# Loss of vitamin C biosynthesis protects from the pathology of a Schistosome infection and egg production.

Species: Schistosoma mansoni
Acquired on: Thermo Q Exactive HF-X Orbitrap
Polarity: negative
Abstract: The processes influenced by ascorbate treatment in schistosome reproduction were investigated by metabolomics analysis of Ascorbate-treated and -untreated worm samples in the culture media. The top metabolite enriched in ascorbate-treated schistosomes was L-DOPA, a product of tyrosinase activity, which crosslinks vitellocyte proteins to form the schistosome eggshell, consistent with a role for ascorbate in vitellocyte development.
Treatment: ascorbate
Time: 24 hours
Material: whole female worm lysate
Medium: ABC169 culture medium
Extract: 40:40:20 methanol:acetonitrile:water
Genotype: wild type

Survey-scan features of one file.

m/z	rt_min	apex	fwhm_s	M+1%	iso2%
134.865	6.09	6.2e5	33	-	-
210.932	6.09	5.1e5	16	-	-
85.004	6.09	3.3e5	37	-	-
145.014	6.09	3.1e5	28	-	-
72.993	6.09	2.2e5	26	-	-
114.033	6.11	2.0e6	7	-	-
79.957	6.11	5.6e5	9	-	-
132.954	6.11	3.7e5	20	-	-
140.072	6.11	2.8e5	31	-	-
136.863	6.11	2.5e5	14	-	-
214.003	6.11	2.1e5	37	-	-
292.072	6.11	2.1e5	26	-	-
406.091	6.11	1.8e5	19	-	-
158.046	6.11	1.4e5	7	-	-
114.078	6.13	2.7e6	10	-	-
135.971	6.13	2.7e6	52	-	-
166.023	6.13	6.5e5	28	-	-
293.028	6.13	5.1e5	8	-	-
218.103	6.13	3.9e5	18	-	-
115.076	6.13	3.5e5	59	-	-
330.919	6.13	2.9e5	9	-	-
151.061	6.13	2.4e5	8	-	-
260.036	6.13	2.1e5	17	-	-
102.064	6.13	1.7e5	26	-	-
148.018	6.13	1.7e5	24	-	-
255.035	6.13	1.6e5	19	-	-
72.009	6.13	1.5e5	19	-	-
187.061	6.13	1.1e5	15	-	-
116.095	6.15	5.6e5	8	-	-
114.936	6.15	3.6e5	33	-	-
116.069	6.15	3.1e5	12	-	-
144.002	6.15	1.8e5	39	-	-
184.061	6.15	1.3e5	42	-	-
115.040	6.17	4.6e5	10	-	-
187.038	6.17	4.3e5	17	-	-
225.433	6.17	3.0e5	6	-	-
185.118	6.17	2.9e5	52	-	-
235.021	6.17	2.6e5	12	-	-
167.021	6.19	4.5e5	22	-	-
122.024	6.19	2.6e5	9	-	-
255.076	6.19	2.5e5	20	-	-
318.061	6.19	2.5e5	11	-	-
263.055	6.19	1.7e5	11	-	-
254.015	6.19	1.4e5	14	-	-
120.035	6.19	1.3e5	26	-	-
239.092	6.19	1.1e5	7	-	-
227.079	6.19	1.0e5	8	-	-
114.065	6.21	5.2e5	8	-	-
79.957	6.21	4.9e5	11	-	-
415.183	6.21	2.8e5	19	-	-
604.239	6.21	2.4e5	7	-	-
286.189	6.21	2.3e5	15	-	-
269.249	6.21	1.9e5	44	-	-
117.069	6.21	1.6e5	16	-	-
187.989	6.21	1.2e5	8	-	-
209.934	6.21	1.2e5	10	-	-
137.940	6.21	1.2e5	8	-	-
327.181	6.22	2.6e5	32	-	-
144.992	6.22	2.3e5	22	-	-
153.031	6.22	1.6e5	16	-	-
151.061	6.24	3.3e5	10	-	-
172.015	6.24	2.7e5	11	-	-
144.067	6.24	2.0e5	34	-	-
189.035	6.24	1.7e5	19	-	-
405.119	6.24	1.5e5	27	-	-
125.036	6.24	1.1e5	8	-	-
101.061	6.26	2.0e6	6	-	-
282.084	6.26	1.4e6	10	15	-
142.051	6.26	1.0e6	35	-	-
210.044	6.26	4.7e5	10	-	-
164.039	6.26	2.1e5	26	-	-
113.736	6.26	2.0e5	16	-	-
114.377	6.26	1.9e5	8	-	-
411.057	6.26	1.8e5	14	-	-
77.886	6.26	1.2e5	14	-	-
115.053	6.28	9.2e5	15	-	-
114.060	6.28	6.4e5	12	-	-
196.059	6.28	6.3e5	9	-	-
116.048	6.28	5.5e5	9	-	-
116.068	6.28	2.0e5	11	-	-
191.067	6.28	1.8e5	8	-	-
154.049	6.28	1.7e5	15	-	-
207.051	6.28	1.6e5	32	-	-
355.006	6.28	1.5e5	17	-	-
185.155	6.28	1.2e5	34	-	-
77.818	6.28	1.1e5	22	-	-
157.062	6.28	1.0e5	11	-	-
101.061	6.30	2.4e6	84	-	-
208.986	6.30	2.0e6	34	9	33
217.083	6.30	1.1e6	12	-	-
311.024	6.30	9.2e5	23	-	-
225.431	6.30	3.8e5	22	-	-
86.025	6.30	2.1e5	20	-	-
116.934	6.30	1.7e5	41	-	-
118.076	6.30	1.4e5	19	-	-
76.970	6.30	1.2e5	18	-	-
237.159	6.32	7.6e5	14	-	-
112.040	6.32	4.2e5	32	-	-
210.044	6.32	3.5e5	6	-	-
258.182	6.32	2.7e5	17	-	-
162.982	6.32	2.7e5	29	-	-
212.033	6.32	2.7e5	11	-	-
429.118	6.32	1.6e5	9	-	-
130.005	6.32	1.6e5	11	-	-
179.014	6.32	1.5e5	37	-	-
239.092	6.32	1.3e5	16	-	-
77.875	6.32	1.3e5	18	-	-
238.100	6.32	1.1e5	9	-	-
165.059	6.32	9.7e4	17	-	-
89.026	6.34	9.1e5	6	-	-
238.091	6.34	4.6e5	14	-	-
313.021	6.34	3.4e5	26	-	-
114.034	6.36	2.2e6	7	-	-
79.958	6.36	5.1e5	18	-	-
114.048	6.36	4.6e5	12	-	-
74.025	6.36	3.0e5	41	-	-
322.069	6.36	2.9e5	22	-	-
435.138	6.36	2.6e5	11	-	-
571.104	6.36	2.3e5	18	-	-
515.142	6.36	2.2e5	14	-	-
475.190	6.38	1.4e6	11	20	-
115.040	6.38	4.7e5	6	-	-
88.004	6.38	4.2e5	26	-	-
555.131	6.38	2.3e5	18	-	-
353.009	6.38	2.2e5	24	-	-
773.227	6.38	2.0e5	11	-	-
557.128	6.38	1.4e5	11	-	-
91.029	6.39	1.6e5	7	-	-
458.181	6.41	2.9e5	14	-	-
122.024	6.41	2.2e5	10	-	-
308.099	6.41	2.2e5	10	-	-
757.253	6.41	2.1e5	14	-	-
136.863	6.41	1.8e5	8	-	-
494.194	6.41	1.3e5	11	-	-
83.014	6.41	1.1e5	15	-	-
513.146	6.43	1.4e6	16	25	-
237.022	6.43	8.1e5	10	-	-
237.099	6.43	5.9e5	5	-	-
366.109	6.43	4.2e5	11	-	-
259.074	6.43	3.5e5	16	-	-
425.141	6.43	2.6e5	10	-	-
237.116	6.43	1.2e5	11	-	-
92.051	6.43	1.0e5	14	-	-
101.061	6.45	2.0e6	9	-	-
367.105	6.45	1.8e6	10	13	-
197.808	6.45	1.2e6	11	-	-
237.160	6.45	8.1e5	12	-	-
195.811	6.45	7.6e5	15	-	-
417.155	6.45	7.0e5	11	-	-
319.095	6.45	5.4e5	13	-	-
176.826	6.45	4.0e5	7	-	-
255.309	6.45	1.3e5	36	-	-
172.832	6.47	8.9e5	8	-	-
237.086	6.47	8.3e5	12	-	-
199.805	6.47	5.0e5	11	-	-
164.836	6.47	4.3e5	10	-	-
335.069	6.47	1.9e5	12	-	-
265.094	6.47	1.5e5	8	-	-
237.072	6.47	1.4e5	10	-	-
329.147	6.47	1.3e5	8	-	-
201.802	6.47	1.2e5	7	-	-
74.025	6.49	2.7e5	22	-	-
119.011	6.49	1.8e5	30	-	-
214.975	6.49	1.4e5	19	-	-
404.133	6.49	1.3e5	15	-	-
283.030	6.51	3.1e5	28	-	-
122.025	6.51	2.2e5	51	-	-
136.863	6.51	1.9e5	6	-	-
145.087	6.51	1.6e5	16	-	-
370.980	6.51	1.3e5	24	-	-
160.842	6.53	1.3e6	11	-	-
255.238	6.53	2.6e5	17	-	-
257.063	6.53	2.2e5	16	-	-
355.006	6.53	1.0e5	10	-	-
189.088	6.53	9.7e4	8	-	-
258.056	6.55	7.0e5	22	-	-
114.033	6.55	6.8e5	10	-	-
119.059	6.55	2.0e5	94	-	-
141.013	6.55	1.1e5	42	-	-
319.007	6.55	1.0e5	25	-	-
192.959	6.57	2.4e5	27	-	-
141.048	6.57	2.1e5	14	-	-
170.874	6.57	1.8e5	19	-	-
170.836	6.57	1.7e5	5	-	-
213.150	6.57	1.3e5	69	-	-
299.006	6.57	1.2e5	9	-	-
176.981	6.58	2.5e5	22	-	-
141.014	6.58	1.4e5	13	-	-
185.057	6.58	1.1e5	17	-	-
173.118	6.58	1.0e5	17	-	-
123.009	6.58	9.8e4	15	-	-
172.872	6.58	9.5e4	11	-	-
174.827	6.60	1.3e6	29	16	83
142.020	6.60	6.0e5	47	-	-
218.033	6.60	3.6e5	18	-	-
242.967	6.60	3.2e5	16	-	-
244.965	6.60	2.2e5	16	-	-
140.986	6.60	2.1e5	23	-	-
223.020	6.60	1.7e5	19	-	-
178.823	6.60	1.5e5	10	-	-
